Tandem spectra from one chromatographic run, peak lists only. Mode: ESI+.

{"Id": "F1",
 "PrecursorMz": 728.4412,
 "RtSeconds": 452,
 "moz": [133.0869, 200.9487, 307.2617, 308.2762, 309.2857, 725.4275, 728.4428],
 "RelativeIntensity": [1.71, 1.20, 5.19, 1.82, 0.99, 1.45, 100.00]}

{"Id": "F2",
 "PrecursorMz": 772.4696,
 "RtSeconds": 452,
 "moz": [158.9662, 226.9473, 232.9087, 307.2622, 308.2704, 706.4280, 706.9293, 707.4278, 772.4686],
 "RelativeIntensity": [2.08, 4.39, 1.08, 1.05, 1.37, 3.94, 2.34, 1.13, 100.00]}

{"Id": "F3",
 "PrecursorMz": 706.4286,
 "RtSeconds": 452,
 "moz": [200.9534, 307.2642, 308.2599, 640.3768, 640.8948, 644.0026, 706.4279],
 "RelativeIntensity": [1.29, 4.67, 1.19, 1.40, 1.34, 2.12, 100.00]}

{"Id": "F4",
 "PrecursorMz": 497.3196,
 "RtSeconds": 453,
 "moz": [90.9764, 158.9641, 226.9494, 497.3204],
 "RelativeIntensity": [6.09, 12.87, 4.98, 100.00]}

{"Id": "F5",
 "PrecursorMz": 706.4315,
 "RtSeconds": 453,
 "moz": [133.0866, 158.9633, 226.9490, 307.2603, 507.2747, 640.3850, 640.8940, 644.0023, 706.4283],
 "RelativeIntensity": [2.04, 1.61, 5.75, 3.23, 1.85, 2.03, 1.66, 2.03, 100.00]}

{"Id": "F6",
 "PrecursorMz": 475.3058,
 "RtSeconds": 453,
 "moz": [80.9480, 200.9503, 475.3058],
 "RelativeIntensity": [2.53, 6.46, 100.00]}

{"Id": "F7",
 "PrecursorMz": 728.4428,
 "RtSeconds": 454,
 "moz": [89.0596, 200.9522, 216.9210, 227.1994, 249.1539, 255.2346, 262.9174, 307.2590, 507.2740, 508.2703, 662.3874, 725.4423, 728.4421],
 "RelativeIntensity": [2.18, 2.98, 3.03, 1.90, 2.53, 2.23, 2.08, 3.05, 2.75, 2.03, 3.03, 2.28, 100.00]}

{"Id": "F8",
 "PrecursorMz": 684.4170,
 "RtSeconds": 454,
 "moz": [200.9500, 216.9234, 226.9482, 307.2637, 308.2638, 507.2734, 508.2735, 618.3746, 665.7352, 684.4147],
 "RelativeIntensity": [2.88, 4.62, 2.50, 2.23, 3.42, 3.04, 5.55, 2.94, 2.88, 100.00]}

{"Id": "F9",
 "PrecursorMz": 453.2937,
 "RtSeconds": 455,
 "moz": [333.1917, 453.2933],
 "RelativeIntensity": [3.01, 100.00]}

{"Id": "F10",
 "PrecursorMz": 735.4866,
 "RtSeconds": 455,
 "moz": [128.9538, 158.9648, 200.9536, 216.9227, 226.9518, 305.2411, 706.4214, 732.4930, 733.9501, 735.4891],
 "RelativeIntensity": [2.63, 3.19, 3.67, 2.45, 5.49, 2.28, 3.57, 3.24, 2.20, 100.00]}

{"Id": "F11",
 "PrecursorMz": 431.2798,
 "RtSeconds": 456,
 "moz": [90.9771, 128.9526, 158.9611, 226.9513, 311.2955, 431.2799],
 "RelativeIntensity": [8.08, 4.50, 9.45, 6.95, 7.54, 100.00]}

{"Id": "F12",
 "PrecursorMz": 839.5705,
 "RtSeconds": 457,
 "moz": [140.0679, 158.9618, 200.9521, 226.9535, 283.2623, 352.8944, 430.9098, 772.4716, 837.5190, 839.5704],
 "RelativeIntensity": [1.11, 1.23, 2.41, 3.19, 0.87, 0.85, 0.94, 1.51, 1.04, 100.00]}

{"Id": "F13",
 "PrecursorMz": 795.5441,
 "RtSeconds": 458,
 "moz": [794.4803, 794.9807, 795.5439],
 "RelativeIntensity": [2.19, 1.25, 100.00]}

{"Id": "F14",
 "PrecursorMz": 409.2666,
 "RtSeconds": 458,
 "moz": [409.2672],
 "RelativeIntensity": [100.00]}

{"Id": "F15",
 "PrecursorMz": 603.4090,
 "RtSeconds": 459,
 "moz": [158.9684, 200.9515, 226.9499, 599.4219, 600.4148, 601.4284, 603.4066],
 "RelativeIntensity": [6.82, 16.33, 5.68, 6.54, 20.74, 6.39, 100.00]}

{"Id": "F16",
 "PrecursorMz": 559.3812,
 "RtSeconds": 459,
 "moz": [158.9637, 226.9518, 556.3894, 557.3955, 559.3819],
 "RelativeIntensity": [3.45, 4.35, 26.86, 10.66, 100.00]}

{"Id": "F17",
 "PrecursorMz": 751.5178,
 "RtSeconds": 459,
 "moz": [750.4472, 750.9629, 751.5186],
 "RelativeIntensity": [0.95, 0.64, 100.00]}

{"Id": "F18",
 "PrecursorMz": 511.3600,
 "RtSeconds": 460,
 "moz": [511.3616],
 "RelativeIntensity": [100.00]}

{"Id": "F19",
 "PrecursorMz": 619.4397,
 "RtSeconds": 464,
 "moz": [269.9368, 331.9549, 351.9598, 393.9697, 413.9787, 415.9733, 455.9892, 457.9832, 475.9930, 477.9912, 540.0065, 541.0098, 558.0176, 619.4391],
 "RelativeIntensity": [1.17, 2.08, 1.28, 3.82, 2.53, 2.42, 4.22, 0.94, 3.45, 5.70, 16.04, 1.33, 5.90, 100.00]}

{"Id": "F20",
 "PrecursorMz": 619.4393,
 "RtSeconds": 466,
 "moz": [289.9417, 331.9547, 333.9500, 351.9607, 393.9703, 413.9770, 415.9729, 455.9875, 475.9936, 477.9897, 540.0065, 541.0099, 558.0175, 619.4401],
 "RelativeIntensity": [2.71, 5.04, 2.38, 3.83, 12.46, 6.98, 6.45, 11.05, 9.90, 17.04, 48.66, 4.92, 16.83, 100.00]}

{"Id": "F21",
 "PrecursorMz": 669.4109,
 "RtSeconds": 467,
 "moz": [107.0865, 128.9548, 200.9534, 226.9487, 262.9215, 283.2625, 326.8991, 667.4139, 669.4109],
 "RelativeIntensity": [1.76, 2.05, 9.23, 2.18, 2.30, 1.73, 1.73, 2.75, 100.00]}

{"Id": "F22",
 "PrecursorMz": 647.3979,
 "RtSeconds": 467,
 "moz": [190.9230, 200.9520, 307.2627, 644.0115, 647.3976],
 "RelativeIntensity": [1.02, 0.97, 1.14, 1.38, 100.00]}

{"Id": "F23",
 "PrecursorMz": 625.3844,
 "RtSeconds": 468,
 "moz": [393.9708, 455.9892, 475.9956, 477.9902, 540.0056, 541.0101, 558.0182, 622.0287, 623.0312, 625.3847],
 "RelativeIntensity": [2.83, 2.78, 3.17, 4.92, 11.92, 2.49, 3.46, 100.00, 27.76, 21.58]}

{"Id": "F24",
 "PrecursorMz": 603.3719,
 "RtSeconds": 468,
 "moz": [89.0599, 200.9556, 307.2663, 603.3715],
 "RelativeIntensity": [0.51, 0.79, 1.77, 100.00]}

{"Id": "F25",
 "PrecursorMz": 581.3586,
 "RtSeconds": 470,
 "moz": [307.2615, 581.3574],
 "RelativeIntensity": [1.84, 100.00]}

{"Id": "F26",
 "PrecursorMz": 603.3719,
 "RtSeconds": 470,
 "moz": [95.0876, 128.9551, 158.9634, 200.9521, 216.9218, 218.9182, 307.2582, 537.3354, 537.8353, 538.3293, 603.3715],
 "RelativeIntensity": [1.51, 1.15, 1.54, 3.00, 2.32, 1.22, 1.40, 6.23, 1.87, 1.33, 100.00]}

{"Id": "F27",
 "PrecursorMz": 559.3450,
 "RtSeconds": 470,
 "moz": [307.2633, 308.2660, 559.3451],
 "RelativeIntensity": [2.08, 0.65, 100.00]}

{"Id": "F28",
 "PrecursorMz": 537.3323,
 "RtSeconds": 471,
 "moz": [89.0604, 133.0844, 200.9552, 307.2615, 308.2673, 537.3321],
 "RelativeIntensity": [0.89, 0.57, 1.10, 1.60, 0.73, 100.00]}

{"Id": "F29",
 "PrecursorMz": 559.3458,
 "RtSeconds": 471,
 "moz": [95.0856, 216.9229, 226.9486, 284.2926, 307.2643, 559.3447],
 "RelativeIntensity": [0.90, 0.62, 0.54, 0.65, 2.19, 100.00]}

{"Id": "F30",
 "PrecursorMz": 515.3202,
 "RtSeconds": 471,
 "moz": [123.1155, 307.2632, 515.3183],
 "RelativeIntensity": [0.78, 1.73, 100.00]}

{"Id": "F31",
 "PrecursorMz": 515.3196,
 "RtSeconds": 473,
 "moz": [89.0602, 95.0850, 128.9538, 133.0878, 307.2648, 515.3188],
 "RelativeIntensity": [0.65, 0.86, 0.97, 0.51, 1.75, 100.00]}

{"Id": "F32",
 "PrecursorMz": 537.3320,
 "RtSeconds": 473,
 "moz": [90.9784, 132.9873, 200.9530, 216.9280, 471.2958, 537.3329],
 "RelativeIntensity": [4.51, 6.38, 17.87, 8.14, 11.43, 100.00]}

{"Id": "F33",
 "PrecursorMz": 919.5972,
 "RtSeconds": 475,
 "moz": [226.9485, 919.5962],
 "RelativeIntensity": [0.67, 100.00]}

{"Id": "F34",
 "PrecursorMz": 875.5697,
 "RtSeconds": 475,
 "moz": [875.5704],
 "RelativeIntensity": [100.00]}

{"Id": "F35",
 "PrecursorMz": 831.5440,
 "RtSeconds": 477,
 "moz": [831.5443],
 "RelativeIntensity": [100.00]}

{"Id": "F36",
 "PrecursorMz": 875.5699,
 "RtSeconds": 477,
 "moz": [226.9495, 307.2566, 336.9329, 472.9131, 873.5329, 875.5696],
 "RelativeIntensity": [1.16, 0.54, 0.75, 0.51, 0.95, 100.00]}

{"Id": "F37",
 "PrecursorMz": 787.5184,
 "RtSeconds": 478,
 "moz": [787.5183],
 "RelativeIntensity": [100.00]}

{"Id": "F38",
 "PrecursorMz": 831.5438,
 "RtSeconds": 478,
 "moz": [158.9658, 216.9229, 218.9175, 226.9512, 352.9038, 420.8922, 829.5271, 831.5445],
 "RelativeIntensity": [2.00, 1.43, 1.24, 4.21, 1.29, 1.22, 1.57, 100.00]}

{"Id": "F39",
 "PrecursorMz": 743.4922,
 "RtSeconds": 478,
 "moz": [743.4918],
 "RelativeIntensity": [100.00]}

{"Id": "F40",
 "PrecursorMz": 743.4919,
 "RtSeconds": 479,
 "moz": [200.9525, 743.4925],
 "RelativeIntensity": [0.78, 100.00]}

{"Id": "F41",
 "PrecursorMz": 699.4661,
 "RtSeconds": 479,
 "moz": [699.4658],
 "RelativeIntensity": [100.00]}

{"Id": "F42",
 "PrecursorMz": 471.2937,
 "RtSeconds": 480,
 "moz": [200.9529, 307.2630, 471.2929],
 "RelativeIntensity": [13.90, 6.54, 100.00]}

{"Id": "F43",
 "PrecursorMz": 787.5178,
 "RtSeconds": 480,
 "moz": [158.9638, 200.9509, 216.9165, 226.9515, 242.9409, 310.9298, 378.9164, 787.5156],
 "RelativeIntensity": [4.85, 6.87, 3.02, 7.31, 3.14, 6.99, 5.33, 100.00]}

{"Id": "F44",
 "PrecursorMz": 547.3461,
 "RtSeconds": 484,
 "moz": [119.0873, 218.9229, 226.9498, 283.2631, 307.2614, 370.4583, 545.3989, 547.3461],
 "RelativeIntensity": [1.87, 1.06, 1.02, 2.06, 1.53, 1.01, 2.57, 100.00]}

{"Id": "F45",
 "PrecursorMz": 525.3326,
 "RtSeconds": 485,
 "moz": [133.0868, 283.2645, 523.3612, 525.3322],
 "RelativeIntensity": [1.27, 3.56, 62.06, 100.00]}

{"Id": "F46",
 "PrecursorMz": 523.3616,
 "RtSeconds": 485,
 "moz": [200.9506, 283.2615, 523.3616],
 "RelativeIntensity": [1.97, 7.61, 100.00]}

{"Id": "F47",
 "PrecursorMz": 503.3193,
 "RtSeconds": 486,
 "moz": [283.2645, 284.2682, 375.1963, 501.3746, 503.3192],
 "RelativeIntensity": [6.45, 1.49, 0.69, 0.86, 100.00]}

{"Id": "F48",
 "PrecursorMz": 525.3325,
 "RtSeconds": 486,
 "moz": [283.2607, 523.3625, 525.3329],
 "RelativeIntensity": [4.46, 33.52, 100.00]}

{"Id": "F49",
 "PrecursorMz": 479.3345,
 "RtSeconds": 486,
 "moz": [218.9169, 283.2644, 479.3348],
 "RelativeIntensity": [9.67, 43.70, 100.00]}

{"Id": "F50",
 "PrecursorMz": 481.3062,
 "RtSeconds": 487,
 "moz": [216.9191, 283.2612, 479.3299, 481.3047],
 "RelativeIntensity": [1.50, 2.63, 4.31, 100.00]}

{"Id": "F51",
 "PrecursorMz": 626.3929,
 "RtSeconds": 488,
 "moz": [158.9634, 216.9233, 226.9516, 394.9774, 540.0107, 541.0106, 542.0078, 559.0187, 622.0313, 623.0317, 624.0333, 626.3912],
 "RelativeIntensity": [3.09, 2.82, 3.74, 2.85, 4.11, 10.68, 3.42, 4.50, 3.26, 100.00, 21.47, 61.67]}

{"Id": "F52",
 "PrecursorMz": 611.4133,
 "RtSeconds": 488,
 "moz": [90.9791, 158.9656, 200.9522, 216.9254, 226.9483, 582.3637, 582.8699, 609.3542, 611.4135],
 "RelativeIntensity": [1.29, 1.33, 12.06, 0.98, 0.85, 2.51, 2.41, 0.96, 100.00]}

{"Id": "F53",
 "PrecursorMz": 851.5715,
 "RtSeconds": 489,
 "moz": [851.5705],
 "RelativeIntensity": [100.00]}

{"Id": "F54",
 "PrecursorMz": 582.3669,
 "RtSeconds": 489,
 "moz": [309.2792, 393.2124, 441.2421, 511.3316, 582.3662],
 "RelativeIntensity": [2.00, 0.54, 0.70, 0.54, 100.00]}

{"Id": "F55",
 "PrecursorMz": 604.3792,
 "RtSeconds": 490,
 "moz": [64.9797, 200.9522, 208.8945, 311.2971, 582.6949, 602.3609, 602.8701, 604.3771],
 "RelativeIntensity": [3.37, 25.61, 3.93, 4.01, 4.44, 4.23, 3.54, 100.00]}

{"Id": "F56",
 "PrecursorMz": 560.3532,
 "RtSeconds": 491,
 "moz": [158.9624, 309.2776, 560.3528],
 "RelativeIntensity": [0.58, 2.33, 100.00]}

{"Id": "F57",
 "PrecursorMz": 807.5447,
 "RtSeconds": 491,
 "moz": [807.5445],
 "RelativeIntensity": [100.00]}

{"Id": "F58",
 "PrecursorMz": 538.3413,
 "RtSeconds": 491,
 "moz": [177.1103, 200.9533, 309.2789, 310.2857, 538.3400],
 "RelativeIntensity": [0.57, 2.46, 2.60, 0.76, 100.00]}

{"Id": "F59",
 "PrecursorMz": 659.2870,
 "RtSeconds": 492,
 "moz": [158.9614, 200.9528, 560.3558, 612.0469, 659.2886],
 "RelativeIntensity": [6.25, 18.01, 5.12, 7.44, 100.00]}

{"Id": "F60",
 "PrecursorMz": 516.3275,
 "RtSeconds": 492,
 "moz": [128.9535, 309.2790, 310.2780, 516.3268],
 "RelativeIntensity": [0.92, 3.99, 0.86, 100.00]}

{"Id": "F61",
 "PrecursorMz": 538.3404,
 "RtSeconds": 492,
 "moz": [200.9538, 216.9238, 226.9518, 282.2755, 309.2816, 538.3399],
 "RelativeIntensity": [5.62, 1.18, 1.33, 0.89, 2.22, 100.00]}

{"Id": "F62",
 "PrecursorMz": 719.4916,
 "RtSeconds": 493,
 "moz": [719.4922],
 "RelativeIntensity": [100.00]}

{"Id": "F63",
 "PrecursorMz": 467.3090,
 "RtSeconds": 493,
 "moz": [128.9520, 309.2802, 467.3098],
 "RelativeIntensity": [10.55, 7.09, 100.00]}

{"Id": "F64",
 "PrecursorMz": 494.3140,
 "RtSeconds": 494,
 "moz": [128.9542, 158.9640, 226.9514, 309.2798, 494.3138],
 "RelativeIntensity": [0.70, 1.59, 1.07, 1.25, 100.00]}

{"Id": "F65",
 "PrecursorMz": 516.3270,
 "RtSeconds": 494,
 "moz": [128.9524, 226.9474, 309.2808, 516.3268],
 "RelativeIntensity": [2.58, 2.47, 2.78, 100.00]}

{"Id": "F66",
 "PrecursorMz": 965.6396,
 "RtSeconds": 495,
 "moz": [158.9642, 226.9504, 309.2690, 362.9256, 420.9027, 624.8645, 965.6386],
 "RelativeIntensity": [1.27, 3.48, 0.98, 0.58, 1.00, 0.91, 100.00]}

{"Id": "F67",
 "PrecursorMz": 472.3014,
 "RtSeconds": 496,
 "moz": [158.9666, 195.1000, 200.9515, 287.1464, 309.2793, 472.3001],
 "RelativeIntensity": [4.17, 5.40, 10.61, 3.67, 4.26, 100.00]}

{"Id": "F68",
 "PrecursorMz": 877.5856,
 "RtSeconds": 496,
 "moz": [877.5859],
 "RelativeIntensity": [100.00]}

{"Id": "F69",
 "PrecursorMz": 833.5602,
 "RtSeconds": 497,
 "moz": [833.5601],
 "RelativeIntensity": [100.00]}

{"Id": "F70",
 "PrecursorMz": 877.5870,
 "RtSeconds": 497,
 "moz": [200.9509, 875.5432, 876.0475, 877.5856],
 "RelativeIntensity": [1.04, 0.74, 0.75, 100.00]}

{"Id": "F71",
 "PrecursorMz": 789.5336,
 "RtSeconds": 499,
 "moz": [789.5331],
 "RelativeIntensity": [100.00]}

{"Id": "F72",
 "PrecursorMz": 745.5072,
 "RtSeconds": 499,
 "moz": [200.9528, 745.5068],
 "RelativeIntensity": [0.93, 100.00]}

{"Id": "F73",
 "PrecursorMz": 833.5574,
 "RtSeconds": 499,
 "moz": [90.9772, 200.9536, 226.9508, 301.2159, 354.8933, 430.9194, 779.5359, 812.8380, 813.5073, 831.5149, 832.0154, 833.5592],
 "RelativeIntensity": [1.36, 1.23, 5.70, 1.82, 1.31, 1.29, 1.54, 1.53, 2.04, 2.91, 2.07, 100.00]}

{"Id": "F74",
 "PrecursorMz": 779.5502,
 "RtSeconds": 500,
 "moz": [90.9758, 158.9640, 174.9527, 200.9509, 216.9247, 226.9551, 309.2814, 368.8838, 401.3012, 708.4431, 776.9814, 777.4806, 779.5487],
 "RelativeIntensity": [1.80, 2.36, 1.91, 3.64, 1.71, 5.42, 7.60, 2.30, 2.47, 1.88, 2.23, 2.23, 100.00]}

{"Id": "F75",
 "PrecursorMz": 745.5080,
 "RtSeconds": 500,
 "moz": [200.9514, 745.5074],
 "RelativeIntensity": [1.37, 100.00]}

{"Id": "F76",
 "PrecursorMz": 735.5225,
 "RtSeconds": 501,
 "moz": [158.9624, 200.9532, 216.9251, 226.9508, 307.2612, 309.2791, 326.8980, 732.5276, 735.5235],
 "RelativeIntensity": [0.82, 2.19, 0.72, 0.81, 0.64, 1.49, 0.66, 0.70, 100.00]}

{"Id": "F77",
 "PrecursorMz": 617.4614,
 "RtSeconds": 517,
 "moz": [331.9514, 351.9597, 393.9721, 413.9767, 415.9723, 455.9896, 475.9975, 477.9884, 540.0061, 558.0187, 583.3737, 583.8736, 584.3792, 617.4584],
 "RelativeIntensity": [3.61, 2.69, 6.36, 2.16, 3.78, 4.82, 5.80, 11.13, 26.90, 8.74, 6.34, 2.46, 2.25, 100.00]}

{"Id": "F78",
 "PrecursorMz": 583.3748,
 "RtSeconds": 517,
 "moz": [158.9650, 174.9535, 200.9495, 226.9535, 242.8444, 311.2918, 558.0150, 583.3732],
 "RelativeIntensity": [1.65, 1.67, 2.01, 1.99, 1.70, 1.89, 2.10, 100.00]}

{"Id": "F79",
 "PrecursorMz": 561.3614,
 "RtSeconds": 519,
 "moz": [90.9783, 158.9650, 218.9240, 226.9529, 311.2940, 559.1353, 559.5178, 561.3600],
 "RelativeIntensity": [2.63, 4.20, 2.55, 5.57, 5.43, 3.26, 8.17, 100.00]}

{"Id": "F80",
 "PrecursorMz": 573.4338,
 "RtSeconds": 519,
 "moz": [128.9542, 184.8919, 311.2905, 539.3503, 539.8479, 573.4344],
 "RelativeIntensity": [2.20, 2.41, 2.49, 14.99, 23.78, 100.00]}

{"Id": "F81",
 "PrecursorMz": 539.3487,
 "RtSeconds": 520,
 "moz": [64.9797, 140.0703, 158.9674, 200.9516, 216.9192, 282.2783, 311.2925, 539.3485],
 "RelativeIntensity": [4.05, 3.01, 3.20, 29.57, 2.83, 3.27, 6.62, 100.00]}

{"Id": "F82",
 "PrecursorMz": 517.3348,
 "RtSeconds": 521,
 "moz": [128.9537, 184.8864, 311.2946, 515.3647, 517.3350],
 "RelativeIntensity": [1.94, 1.29, 2.46, 1.36, 100.00]}

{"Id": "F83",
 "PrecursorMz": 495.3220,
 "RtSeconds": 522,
 "moz": [90.9778, 158.9660, 184.8856, 226.9501, 242.8497, 311.2989, 495.3220],
 "RelativeIntensity": [5.35, 6.71, 3.17, 3.59, 2.15, 3.08, 100.00]}

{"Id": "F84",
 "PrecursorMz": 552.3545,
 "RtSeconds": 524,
 "moz": [158.9595, 216.9222, 337.3120, 550.6309, 552.3552],
 "RelativeIntensity": [1.70, 2.15, 2.42, 10.26, 100.00]}

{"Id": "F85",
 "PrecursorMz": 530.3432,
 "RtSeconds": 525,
 "moz": [64.9770, 158.9665, 184.8892, 200.9521, 530.3416],
 "RelativeIntensity": [2.03, 1.38, 2.24, 10.49, 100.00]}

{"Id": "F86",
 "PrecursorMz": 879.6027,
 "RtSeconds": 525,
 "moz": [158.9640, 200.9512, 218.9195, 226.9521, 310.9274, 336.9279, 404.9137, 472.9066, 540.8998, 876.5663, 879.6024],
 "RelativeIntensity": [2.25, 1.73, 1.04, 7.12, 1.26, 1.58, 1.09, 1.14, 1.15, 1.43, 100.00]}

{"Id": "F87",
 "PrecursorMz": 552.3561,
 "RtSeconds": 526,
 "moz": [216.9201, 280.8961, 550.6304, 552.3604],
 "RelativeIntensity": [13.98, 17.60, 100.00, 62.35]}

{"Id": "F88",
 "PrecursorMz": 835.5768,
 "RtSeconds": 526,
 "moz": [158.9628, 200.9546, 226.9530, 832.5398, 833.5637, 835.5750],
 "RelativeIntensity": [0.70, 0.59, 2.53, 0.71, 2.89, 100.00]}

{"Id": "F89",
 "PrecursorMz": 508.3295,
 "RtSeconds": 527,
 "moz": [128.9537, 184.8887, 283.2649, 505.3285, 508.3303],
 "RelativeIntensity": [4.24, 4.97, 4.76, 4.45, 100.00]}

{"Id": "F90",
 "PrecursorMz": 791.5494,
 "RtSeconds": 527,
 "moz": [158.9641, 200.9507, 226.9522, 789.5304, 791.5503],
 "RelativeIntensity": [0.99, 0.58, 1.54, 2.43, 100.00]}

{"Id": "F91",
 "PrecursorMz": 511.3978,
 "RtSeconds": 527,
 "moz": [158.9638, 184.8903, 256.2688, 283.2664, 508.3317, 508.8288, 509.3312, 511.3973],
 "RelativeIntensity": [1.66, 1.96, 2.19, 3.20, 14.39, 10.15, 2.93, 100.00]}

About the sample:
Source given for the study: Marine Sediment
Instrument: impact
Method: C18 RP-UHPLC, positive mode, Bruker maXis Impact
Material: marine reef sediment
Extract: 50% methanol
Project: SEED Sediment Samples Dec 2018
Keywords: Marine Sediment, Reef, Soil
